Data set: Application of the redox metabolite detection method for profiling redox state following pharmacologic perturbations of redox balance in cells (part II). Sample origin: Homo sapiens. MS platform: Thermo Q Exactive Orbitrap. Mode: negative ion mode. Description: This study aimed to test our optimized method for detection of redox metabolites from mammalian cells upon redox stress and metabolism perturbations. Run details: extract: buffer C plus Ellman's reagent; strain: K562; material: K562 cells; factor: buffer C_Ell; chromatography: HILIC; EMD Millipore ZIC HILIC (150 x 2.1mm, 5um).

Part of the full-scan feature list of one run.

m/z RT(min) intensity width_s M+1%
295.886 6.92 9.9e4 20 -
460.901 6.92 9.3e4 20 24
117.069 6.92 8.3e4 13 -
294.180 6.92 7.3e4 39 -
144.111 6.92 7.1e4 104 -
275.041 6.92 7.0e4 8 -
384.062 6.94 4.4e5 24 18
111.009 6.96 8.2e5 43 -
85.030 6.96 7.1e5 11 -
116.068 6.96 1.1e5 7 -
242.080 6.96 7.5e4 11 -
369.008 6.96 7.2e4 34 23
152.023 6.99 7.4e4 11 -
129.014 6.99 5.8e4 13 -
304.068 7.01 2.2e5 14 -
213.002 7.03 1.3e5 24 -
152.981 7.03 1.1e5 37 -
325.042 7.03 1.0e5 10 -
252.994 7.03 7.0e4 13 -
405.030 7.07 1.6e5 11 -
173.057 7.07 1.5e5 15 -
387.019 7.07 9.9e4 17 -
236.060 7.07 9.6e4 15 -
343.029 7.07 7.3e4 15 -
191.028 7.07 7.0e4 9 -
156.943 7.07 5.9e4 39 -
96.978 7.07 5.6e4 39 -
115.004 7.10 5.2e5 15 -
187.098 7.10 2.8e5 17 -
188.940 7.10 1.1e5 30 -
158.127 7.10 7.3e4 104 -
127.004 7.10 7.0e4 45 -
105.046 7.10 6.6e4 46 -
145.051 7.10 6.4e4 93 -
228.932 7.10 5.7e4 22 -
242.028 7.14 1.0e6 15 14
193.024 7.14 1.6e5 52 -
233.031 7.14 1.5e5 13 -
245.039 7.14 1.3e5 14 15
239.140 7.14 1.2e5 86 -
282.085 7.14 7.7e4 14 -
155.108 7.14 6.1e4 56 -
373.023 7.16 7.2e4 11 -
784.156 7.17 3.3e5 19 -
194.991 7.17 1.6e5 43 -
122.968 7.17 1.3e5 46 -
154.088 7.17 7.9e4 61 -
391.033 7.17 7.6e4 24 -
238.031 7.17 5.8e4 3 -
355.001 7.19 1.4e5 16 18
290.033 7.19 1.4e5 14 -
112.988 7.21 4.7e5 26 -
236.005 7.21 3.9e5 13 6
120.070 7.21 3.8e5 13 -
208.986 7.21 3.3e5 11 -
114.060 7.21 3.2e5 13 -
365.037 7.21 3.2e5 46 13
135.971 7.21 3.0e5 80 -
114.059 7.21 2.3e5 11 -
114.051 7.21 2.3e5 9 -
288.073 7.21 1.7e5 8 -
103.999 7.21 1.3e5 96 -
226.072 7.21 1.2e5 8 -
210.983 7.21 1.1e5 9 -
411.142 7.21 1.0e5 16 27
260.013 7.21 8.1e4 9 -
485.204 7.21 7.4e4 13 10
188.024 7.21 7.1e4 11 -
294.135 7.21 7.0e4 8 -
154.049 7.21 6.9e4 11 -
294.994 7.23 9.1e4 26 -
115.053 7.25 1.8e5 13 -
391.572 7.25 1.4e5 16 -
177.092 7.25 1.0e5 109 -
185.082 7.25 7.6e4 54 -
199.991 7.25 7.2e4 37 -
172.047 7.25 6.4e4 13 -
101.024 7.28 5.5e5 65 -
130.015 7.28 1.2e5 41 -
785.159 7.28 1.0e5 19 -
187.109 7.28 9.4e4 15 -
290.945 7.28 8.1e4 14 -
177.041 7.28 7.0e4 48 -
398.048 7.28 7.0e4 7 -
114.089 7.28 6.8e4 13 -
92.022 7.28 6.5e4 109 -
414.043 7.28 5.7e4 4 -
286.054 7.32 3.7e5 13 31
376.066 7.32 2.8e5 21 -
429.152 7.32 1.8e5 52 20
176.020 7.32 7.0e4 22 -
338.026 7.32 6.7e4 11 -
288.918 7.32 6.4e4 36 -
303.036 7.32 6.1e4 24 -
413.137 7.32 5.7e4 20 -
265.057 7.34 1.1e5 15 -
573.117 7.35 6.4e5 14 27
332.076 7.35 1.7e5 18 30
203.052 7.35 1.4e5 22 -
245.054 7.35 1.0e5 14 -
157.051 7.35 8.1e4 43 -
185.155 7.35 7.2e4 102 -
302.065 7.35 7.0e4 18 -
300.040 7.37 8.7e4 23 -
438.090 7.37 6.8e4 11 -
246.062 7.39 9.8e5 15 11
111.009 7.39 9.7e5 50 -
99.009 7.39 9.0e5 39 5
372.095 7.39 8.6e5 12 19
405.105 7.39 6.5e5 15 17
168.078 7.39 6.1e5 13 -
586.180 7.39 4.2e5 10 -
391.155 7.39 3.8e5 14 18
229.959 7.39 3.5e5 14 -
275.041 7.39 2.9e5 15 15
394.077 7.39 2.7e5 13 -
185.969 7.39 2.3e5 15 -
370.946 7.39 2.3e5 11 12
399.098 7.39 2.0e5 10 18
350.959 7.39 1.9e5 17 15
180.075 7.39 1.9e5 13 -
311.116 7.39 1.5e5 7 -
421.117 7.39 1.3e5 7 -
574.003 7.39 1.2e5 6 8
342.095 7.39 1.2e5 10 -
236.024 7.39 1.1e5 15 -
320.076 7.39 1.0e5 14 -
124.988 7.39 8.9e4 26 -
361.141 7.39 8.9e4 9 -
265.044 7.39 8.1e4 10 -
293.052 7.39 7.9e4 13 -
421.080 7.39 7.3e4 15 -
503.082 7.39 7.1e4 12 -
389.144 7.39 6.6e4 10 -
371.135 7.39 6.4e4 9 -
595.098 7.39 5.8e4 13 -
287.052 7.39 5.8e4 11 -
354.118 7.39 5.7e4 11 -
249.150 7.39 5.7e4 7 -
350.078 7.41 1.4e5 10 -
360.105 7.41 1.1e5 11 -
190.094 7.43 1.0e6 15 -
351.075 7.43 6.5e5 11 12
265.074 7.43 6.2e5 8 11
171.030 7.43 5.3e5 17 -
204.088 7.43 5.0e5 13 -
186.087 7.43 3.2e5 13 -
163.040 7.43 2.9e5 17 -
215.020 7.43 1.6e5 15 -
189.077 7.43 1.5e5 13 -
332.136 7.43 1.5e5 10 -
119.050 7.43 1.4e5 9 -
371.111 7.43 1.2e5 12 -
292.083 7.43 1.2e5 12 -
392.061 7.43 1.2e5 17 20
355.053 7.43 1.1e5 22 22
217.083 7.43 1.1e5 11 -
181.064 7.43 1.1e5 17 -
344.987 7.43 9.4e4 13 -
384.051 7.43 9.4e4 65 -
789.239 7.43 9.3e4 11 -
338.046 7.43 8.9e4 12 -
350.090 7.43 8.4e4 13 -
243.051 7.43 8.2e4 6 -
130.051 7.43 8.2e4 80 -
608.162 7.43 8.1e4 15 41
174.041 7.43 7.1e4 15 -
217.036 7.43 7.0e4 15 -
310.094 7.43 6.5e4 9 -
189.091 7.43 6.3e4 11 -
380.048 7.43 5.9e4 29 -
270.986 7.43 5.8e4 14 -
620.006 7.43 5.8e4 12 15
173.043 7.43 5.7e4 13 -
366.085 7.43 5.6e4 8 -
264.077 7.46 1.4e5 9 -
349.967 7.46 1.4e5 16 -
587.184 7.46 1.3e5 11 25
300.026 7.46 1.2e5 16 -
594.212 7.46 9.5e4 13 25
218.023 7.46 8.2e4 15 -
427.087 7.46 8.0e4 19 27
309.101 7.46 7.1e4 10 -
118.015 7.46 6.9e4 46 -
595.118 7.46 6.8e4 14 -
580.163 7.46 6.8e4 11 -
179.035 7.46 6.4e4 15 -
415.133 7.46 5.7e4 9 -
374.997 7.48 1.1e5 15 -
219.032 7.50 6.7e5 11 -
218.036 7.50 1.7e5 11 -
305.033 7.50 1.3e5 13 -
253.002 7.50 1.0e5 9 -
158.003 7.50 8.4e4 13 -
107.024 7.50 6.8e4 13 -
297.047 7.52 6.3e5 14 11
212.024 7.53 3.0e5 15 -
341.073 7.53 2.4e5 13 12
106.023 7.53 2.1e5 15 -
242.041 7.53 2.0e5 25 -
